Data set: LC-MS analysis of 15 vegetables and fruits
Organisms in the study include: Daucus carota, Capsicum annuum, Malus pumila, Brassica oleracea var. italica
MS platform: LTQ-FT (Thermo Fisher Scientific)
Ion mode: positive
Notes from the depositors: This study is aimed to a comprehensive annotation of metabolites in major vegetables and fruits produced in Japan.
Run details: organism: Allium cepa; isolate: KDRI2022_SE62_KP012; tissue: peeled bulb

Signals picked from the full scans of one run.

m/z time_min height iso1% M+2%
611.955 50.92 1.3e4 - -
841.121 50.99 1.4e4 - -
473.142 51.08 6.3e4 - -
489.115 51.08 4.9e4 - -
271.096 51.08 4.7e4 - -
421.148 51.08 4.3e4 - -
241.086 51.08 3.6e4 - -
491.113 51.08 1.4e4 - -
627.159 51.08 1.1e4 - -
325.113 51.08 8.7e3 - -
195.087 51.08 6.9e3 - -
443.131 51.15 4.2e4 - -
516.095 51.15 3.7e4 - -
459.105 51.15 3.5e4 - -
476.011 51.28 2.0e4 - -
959.672 51.34 1.5e4 - -
1127.642 51.34 8.2e3 - -
613.691 51.39 1.1e4 - -
199.029 51.39 7.8e3 - -
545.129 51.39 7.7e3 - -
207.159 51.39 7.3e3 - -
671.541 51.39 4.5e3 - -
413.069 51.54 5.0e4 19 -
238.071 51.54 6.7e3 - -
962.239 51.60 1.5e4 - -
551.140 51.60 6.4e3 - -
610.570 51.77 7.2e3 - -
287.222 51.88 8.8e3 - -
467.108 51.98 7.8e3 - -
676.594 52.03 6.9e3 - -
492.041 52.14 2.4e4 - -
547.182 52.14 1.0e4 - -
1127.631 52.14 7.6e3 - -
343.266 52.14 5.1e3 - -
399.107 52.21 2.2e4 - -
847.067 52.21 6.3e3 - -
855.508 52.27 2.4e4 - -
841.129 52.27 8.2e3 - -
530.099 52.27 5.3e3 - -
671.961 52.32 1.7e4 - -
747.082 52.32 1.6e4 - -
853.830 52.32 1.1e4 - -
855.181 52.32 9.3e3 - -
521.043 52.32 8.9e3 - -
221.066 52.32 6.7e3 - -
499.058 52.38 3.5e4 26 -
613.771 52.38 1.3e4 - -
537.011 52.38 5.8e3 - -
843.093 52.43 1.8e4 - -
544.115 52.43 9.1e3 - -
593.369 52.48 1.2e4 - -
203.056 52.48 1.1e4 - -
502.186 52.48 8.7e3 - -
199.988 52.48 6.0e3 - -
632.159 52.55 1.9e4 - -
501.052 52.55 6.3e3 - -
517.170 52.62 3.8e4 - -
391.284 52.62 2.0e4 - -
747.087 52.70 1.7e4 - -
696.068 52.78 1.5e4 - -
562.073 52.78 5.9e3 - -
236.092 52.78 5.3e3 - -
674.480 52.87 1.3e4 - -
392.287 52.95 5.4e3 - -
246.133 52.95 4.4e3 - -
544.127 53.02 3.4e4 - -
390.035 53.02 3.3e4 21 -
660.099 53.02 1.7e4 - -
587.136 53.02 1.5e4 - -
303.049 53.02 8.0e3 - -
518.057 53.35 6.0e4 - -
614.739 53.35 2.3e4 - -
606.058 53.35 1.2e4 - -
224.185 53.35 8.9e3 - -
698.067 53.35 6.7e3 - -
279.159 53.35 3.2e3 - -
207.159 53.44 3.0e4 - -
537.015 53.44 7.2e3 - -
574.083 53.54 6.5e4 26 -
317.064 53.54 4.6e3 - -
356.047 53.62 3.0e4 - -
846.075 53.62 8.8e3 - -
570.125 53.72 1.3e4 - -
1122.346 53.72 9.3e3 - -
1120.581 53.72 8.6e3 - -
341.251 53.72 5.1e3 - -
510.196 53.96 1.8e4 - -
493.170 53.96 1.3e4 - -
847.059 53.96 8.0e3 - -
300.021 54.04 3.8e4 - -
601.077 54.12 6.8e3 - -
485.090 54.21 1.8e4 - -
956.055 54.27 4.5e4 115 -
843.091 54.32 1.4e4 - -
521.039 54.40 1.1e4 - -
962.239 54.40 1.0e4 - -
847.068 54.40 7.7e3 - -
530.101 54.40 6.4e3 - -
944.212 54.45 1.9e4 - -
606.055 54.45 1.7e4 - -
